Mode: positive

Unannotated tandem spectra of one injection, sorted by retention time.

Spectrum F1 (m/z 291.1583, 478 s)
291.158 (1000)
273.184 (451)
273.148 (498)
245.153 (360)
231.138 (348)
231.101 (238)
213.127 (337)
199.112 (236)
189.127 (237)
185.132 (274)
175.112 (283)
171.117 (327)
159.117 (269)
157.101 (300)
149.096 (275)
145.101 (227)
135.080 (260)
133.101 (216)
119.085 (321)
109.065 (282)
107.086 (342)
93.070 (234)

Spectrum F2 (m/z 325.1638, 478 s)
325.168 (473)
307.153 (176)
293.138 (336)
275.128 (181)
265.143 (815)
247.132 (302)
233.117 (1000)
215.107 (299)
205.122 (549)
191.106 (220)
187.112 (281)
159.117 (180)
145.101 (179)
137.060 (310)
133.101 (172)
119.085 (173)
109.065 (188)
107.085 (177)
97.065 (255)
93.070 (204)
83.049 (271)
81.070 (193)

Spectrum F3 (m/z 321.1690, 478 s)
321.169 (1000)
303.196 (335)
303.159 (675)
285.148 (294)
275.164 (408)
261.148 (292)
257.153 (362)
243.138 (408)
215.143 (251)
187.112 (225)
173.132 (239)
173.096 (223)
171.117 (221)
159.117 (339)
157.101 (247)
145.101 (276)
133.101 (226)
123.080 (217)
119.085 (257)
107.085 (294)
95.085 (238)
93.070 (213)

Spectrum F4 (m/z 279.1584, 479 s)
279.159 (1000)
261.148 (784)
247.132 (295)
237.204 (236)
233.153 (536)
219.138 (372)
219.102 (249)
215.143 (287)
205.122 (213)
201.127 (285)
173.132 (311)
173.096 (212)
159.117 (311)
149.096 (218)
149.023 (336)
145.101 (338)
133.101 (293)
119.085 (282)
109.101 (230)
109.065 (224)
107.085 (266)
95.085 (267)

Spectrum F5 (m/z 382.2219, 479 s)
365.196 (530)
365.158 (61)
347.185 (1000)
347.148 (78)
333.170 (77)
329.174 (128)
319.190 (227)
301.179 (278)
291.195 (175)
283.169 (121)
273.185 (199)
255.174 (83)
245.117 (73)
217.122 (100)
195.138 (85)
161.133 (63)
147.117 (101)
139.075 (97)
135.117 (56)
133.101 (66)
125.060 (94)
81.070 (75)

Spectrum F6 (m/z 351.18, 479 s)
351.178 (1000)
333.206 (554)
333.168 (867)
319.153 (415)
315.195 (499)
315.158 (428)
305.174 (407)
287.164 (657)
273.148 (535)
231.137 (437)
161.096 (511)
145.101 (398)
135.080 (391)
133.101 (411)
121.101 (447)
119.086 (406)
109.101 (416)
107.085 (588)
105.070 (396)
95.085 (414)
93.070 (394)
81.070 (401)

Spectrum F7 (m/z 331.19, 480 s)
331.190 (1000)
313.179 (316)
313.142 (144)
295.168 (126)
285.184 (195)
271.168 (121)
267.173 (128)
225.128 (113)
203.106 (340)
197.132 (112)
187.112 (104)
171.116 (131)
159.116 (110)
157.101 (152)
131.086 (145)
125.096 (166)
119.085 (123)
109.065 (112)
107.086 (129)
105.070 (104)
95.085 (118)
85.065 (117)

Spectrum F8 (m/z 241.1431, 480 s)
241.143 (577)
223.133 (357)
205.122 (505)
195.137 (91)
181.122 (401)
177.127 (248)
167.070 (105)
165.091 (124)
163.112 (556)
159.117 (132)
153.127 (122)
145.101 (171)
135.117 (938)
133.101 (116)
125.096 (355)
123.080 (148)
121.101 (1000)
119.085 (193)
107.085 (317)
105.070 (95)
95.085 (122)
93.070 (131)

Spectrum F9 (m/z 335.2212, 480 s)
335.221 (573)
317.211 (1000)
317.174 (419)
305.210 (449)
299.200 (507)
299.164 (257)
257.153 (265)
243.138 (529)
243.065 (297)
219.138 (388)
217.122 (328)
205.122 (431)
197.132 (266)
173.132 (478)
171.117 (347)
159.117 (382)
157.101 (270)
133.101 (306)
119.085 (364)
107.085 (305)
95.085 (430)
81.070 (287)

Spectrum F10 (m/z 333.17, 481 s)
333.168 (1000)
315.195 (322)
315.159 (516)
297.185 (170)
297.148 (181)
287.164 (315)
273.148 (234)
269.154 (309)
255.138 (237)
227.143 (194)
213.127 (168)
171.117 (231)
159.117 (197)
157.101 (201)
149.096 (179)
145.101 (226)
133.101 (249)
119.086 (214)
109.065 (171)
107.085 (228)
105.070 (175)
95.085 (214)

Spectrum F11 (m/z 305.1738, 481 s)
305.174 (1000)
287.164 (560)
269.153 (230)
259.169 (311)
247.133 (247)
245.153 (336)
245.117 (186)
241.159 (177)
227.143 (182)
203.107 (169)
199.112 (198)
187.112 (179)
185.096 (173)
171.117 (221)
161.096 (180)
159.117 (202)
157.101 (220)
119.085 (219)
109.065 (236)
107.085 (233)
105.070 (197)
95.085 (190)

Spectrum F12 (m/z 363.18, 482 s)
363.178 (1000)
345.206 (255)
345.169 (646)
327.158 (326)
317.174 (354)
303.159 (308)
299.163 (314)
285.148 (314)
271.169 (258)
257.153 (222)
165.091 (239)
161.096 (226)
159.117 (220)
157.101 (244)
145.101 (217)
133.101 (235)
121.101 (244)
119.085 (266)
109.101 (232)
109.064 (214)
107.085 (231)
105.070 (214)

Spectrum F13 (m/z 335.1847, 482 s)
335.184 (1000)
317.211 (351)
317.175 (654)
299.164 (334)
289.179 (385)
271.169 (412)
254.110 (295)
243.137 (266)
243.065 (657)
215.107 (256)
187.112 (260)
171.116 (272)
159.117 (286)
157.101 (269)
145.101 (329)
135.080 (256)
133.101 (269)
119.085 (357)
109.101 (297)
109.065 (287)
107.086 (282)
93.070 (277)

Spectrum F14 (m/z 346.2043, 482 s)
346.205 (485)
329.176 (21)
328.194 (220)
298.201 (400)
280.190 (33)
194.084 (689)
177.058 (24)
176.074 (1000)
159.047 (92)
158.063 (328)
135.117 (50)
129.054 (39)
128.070 (210)
118.050 (21)
117.037 (32)
111.044 (31)
110.060 (343)
107.085 (34)
93.070 (38)
82.065 (24)

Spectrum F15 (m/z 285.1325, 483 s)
253.107 (714)
239.091 (202)
225.112 (1000)
221.081 (323)
207.101 (103)
193.086 (368)
179.070 (986)
177.091 (54)
175.075 (89)
165.091 (156)
151.075 (232)
149.096 (135)
147.080 (121)
135.080 (77)
133.065 (40)
123.080 (70)
121.101 (35)
121.065 (38)
119.086 (98)
109.065 (38)
107.085 (52)
105.070 (131)

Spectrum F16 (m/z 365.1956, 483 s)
365.195 (1000)
347.185 (682)
347.148 (326)
329.174 (444)
301.179 (428)
287.164 (474)
203.106 (300)
187.111 (297)
173.095 (302)
171.116 (433)
161.096 (298)
157.101 (385)
149.096 (308)
145.101 (296)
143.085 (355)
135.080 (331)
133.101 (413)
123.080 (376)
119.085 (344)
109.101 (343)
109.065 (335)
107.085 (397)

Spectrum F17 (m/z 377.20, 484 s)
377.194 (1000)
359.185 (473)
345.170 (186)
341.174 (241)
327.158 (188)
313.181 (427)
299.163 (216)
295.203 (284)
161.096 (191)
149.095 (184)
145.101 (180)
133.101 (205)
131.085 (179)
121.101 (186)
119.085 (254)
109.101 (184)
109.064 (212)
107.085 (239)
105.070 (199)
95.049 (179)
93.070 (200)
81.070 (390)

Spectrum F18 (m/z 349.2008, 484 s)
349.200 (1000)
331.190 (705)
331.153 (310)
313.179 (347)
303.158 (247)
289.179 (254)
287.162 (335)
285.184 (326)
229.123 (236)
183.117 (260)
171.116 (254)
159.117 (245)
157.101 (299)
151.075 (306)
143.086 (241)
123.080 (247)
119.086 (277)
109.065 (300)
107.085 (339)
95.086 (261)
93.070 (266)
81.070 (235)

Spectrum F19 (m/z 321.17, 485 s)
321.168 (1000)
303.196 (287)
303.159 (500)
289.143 (235)
285.148 (261)
275.164 (226)
261.148 (271)
257.154 (303)
243.137 (346)
215.143 (221)
187.112 (215)
173.132 (225)
173.096 (251)
159.117 (270)
159.080 (202)
145.101 (248)
133.101 (274)
119.086 (248)
109.101 (209)
109.065 (218)
107.086 (311)
95.085 (201)

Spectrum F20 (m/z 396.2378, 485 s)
396.238 (158)
379.171 (97)
378.229 (95)
361.202 (139)
361.163 (97)
360.219 (96)
347.148 (193)
343.190 (96)
260.173 (113)
179.143 (339)
165.091 (357)
163.112 (134)
143.070 (107)
140.107 (115)
139.112 (139)
123.080 (176)
121.101 (158)
115.075 (127)
107.085 (157)
95.085 (209)
95.049 (182)
83.049 (1000)

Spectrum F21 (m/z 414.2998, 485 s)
414.300 (1000)
396.290 (176)
379.172 (37)
365.159 (59)
347.148 (38)
320.258 (70)
319.154 (41)
126.091 (42)
121.101 (37)
119.085 (44)
109.101 (36)
109.065 (44)
107.085 (53)
105.070 (37)
98.096 (86)
96.081 (919)
95.086 (34)
95.049 (65)
94.065 (37)
93.070 (62)
81.058 (55)
79.054 (34)

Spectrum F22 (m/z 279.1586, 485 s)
279.158 (813)
261.148 (512)
247.131 (228)
233.153 (362)
219.138 (474)
219.102 (207)
201.127 (236)
187.112 (216)
177.091 (381)
173.132 (241)
173.096 (196)
159.117 (276)
159.080 (237)
155.107 (1000)
149.023 (293)
145.101 (274)
133.101 (217)
119.085 (270)
113.096 (427)
107.085 (263)
97.065 (267)
95.086 (237)

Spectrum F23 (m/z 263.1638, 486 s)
263.164 (1000)
245.154 (192)
245.117 (114)
217.159 (74)
217.122 (68)
207.102 (107)
203.143 (141)
203.106 (115)
189.091 (140)
185.132 (84)
175.112 (86)
171.117 (65)
161.096 (133)
159.117 (73)
157.101 (90)
147.080 (136)
145.101 (67)
143.085 (74)
135.080 (63)
133.101 (105)
119.085 (135)
105.070 (69)

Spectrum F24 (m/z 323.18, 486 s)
323.185 (1000)
305.174 (703)
287.164 (709)
277.180 (409)
259.169 (619)
255.214 (715)
245.153 (538)
217.123 (419)
185.133 (499)
175.112 (519)
161.096 (493)
159.117 (408)
157.101 (428)
145.101 (417)
133.101 (421)
123.080 (424)
121.101 (470)
119.085 (421)
109.065 (420)
107.086 (518)
105.070 (430)
101.060 (709)

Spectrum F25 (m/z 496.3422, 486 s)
496.343 (941)
478.333 (70)
369.303 (63)
368.296 (63)
354.279 (65)
262.217 (43)
248.201 (32)
236.201 (36)
222.185 (119)
208.170 (60)
195.162 (108)
182.154 (1000)
180.138 (64)
159.117 (33)
154.122 (76)
133.101 (38)
127.099 (39)
119.085 (42)
110.097 (33)
107.085 (36)
95.086 (39)
93.070 (41)

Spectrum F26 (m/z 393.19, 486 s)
393.190 (1000)
375.215 (296)
357.208 (303)
347.184 (463)
329.174 (312)
187.111 (287)
171.116 (365)
165.091 (278)
161.096 (376)
159.117 (307)
149.097 (352)
145.101 (375)
135.080 (307)
133.101 (399)
121.102 (388)
119.085 (322)
109.065 (302)
107.086 (426)
95.086 (353)
95.049 (340)
93.070 (388)
85.065 (341)

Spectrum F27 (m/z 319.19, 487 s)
319.192 (1000)
301.179 (678)
301.143 (266)
283.169 (296)
273.184 (312)
259.168 (245)
259.133 (206)
227.143 (220)
217.122 (237)
213.127 (206)
199.111 (231)
171.116 (253)
161.096 (222)
159.116 (222)
157.101 (220)
145.101 (324)
121.101 (222)
119.086 (253)
109.101 (213)
109.065 (236)
107.085 (211)
83.049 (212)

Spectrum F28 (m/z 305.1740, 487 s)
305.174 (1000)
287.199 (192)
287.164 (656)
259.169 (314)
245.153 (272)
241.158 (210)
231.138 (190)
227.142 (206)
203.143 (278)
201.127 (316)
185.132 (265)
173.132 (184)
171.117 (214)
161.096 (216)
159.117 (222)
157.101 (275)
145.101 (281)
133.101 (205)
119.085 (219)
109.065 (234)
107.085 (203)
85.065 (202)

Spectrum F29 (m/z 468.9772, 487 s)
468.977 (1000)
447.346 (9)
327.050 (10)
326.951 (24)
324.062 (9)
300.970 (17)
209.044 (9)
186.015 (25)
175.075 (90)
174.067 (286)
169.013 (124)
168.005 (21)
146.072 (13)
145.101 (9)
135.080 (10)
119.085 (13)
109.101 (9)
109.065 (10)
107.086 (15)
95.085 (14)
93.070 (11)
81.070 (13)

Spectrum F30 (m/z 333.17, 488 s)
333.169 (1000)
315.195 (458)
315.158 (356)
301.144 (227)
297.184 (257)
287.164 (366)
273.148 (250)
269.153 (274)
255.138 (223)
227.142 (202)
213.126 (203)
185.096 (211)
171.116 (334)
159.117 (214)
157.101 (277)
145.101 (266)
135.080 (209)
133.101 (223)
119.085 (280)
109.101 (224)
107.085 (261)
81.070 (203)
